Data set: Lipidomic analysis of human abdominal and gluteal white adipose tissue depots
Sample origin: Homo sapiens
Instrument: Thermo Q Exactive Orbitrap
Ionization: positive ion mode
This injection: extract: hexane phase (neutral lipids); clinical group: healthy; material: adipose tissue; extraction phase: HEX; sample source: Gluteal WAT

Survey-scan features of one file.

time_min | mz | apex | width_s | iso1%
34.10 | 448.3646 | 3.2e4 | 43 | -
34.10 | 272.8768 | 3.2e4 | 48 | -
34.15 | 272.1862 | 5.3e4 | 13 | -
34.15 | 713.6133 | 4.4e4 | 116 | -
34.15 | 517.3944 | 3.9e4 | 89 | -
34.15 | 433.8979 | 3.5e4 | 54 | -
34.15 | 508.3698 | 3.2e4 | 16 | -
34.15 | 316.2488 | 3.2e4 | 13 | -
34.19 | 645.0758 | 4.1e4 | 19 | -
34.23 | 362.2544 | 3.8e4 | 46 | -
34.23 | 311.1859 | 3.5e4 | 40 | -
34.23 | 470.8223 | 3.2e4 | 51 | -
34.28 | 269.1387 | 3.2e4 | 19 | -
34.28 | 462.3301 | 2.9e4 | 19 | -
34.50 | 308.2800 | 3.8e4 | 22 | -
34.55 | 501.3993 | 3.8e4 | 105 | -
34.55 | 844.7411 | 3.5e4 | 24 | -
34.55 | 358.2223 | 3.4e4 | 16 | -
34.59 | 479.2627 | 4.0e4 | 27 | -
34.59 | 388.3064 | 3.7e4 | 75 | -
34.59 | 317.1155 | 3.4e4 | 37 | -
34.59 | 781.6750 | 3.3e4 | 35 | -
34.68 | 408.2859 | 3.5e4 | 24 | -
34.68 | 314.1475 | 3.2e4 | 40 | -
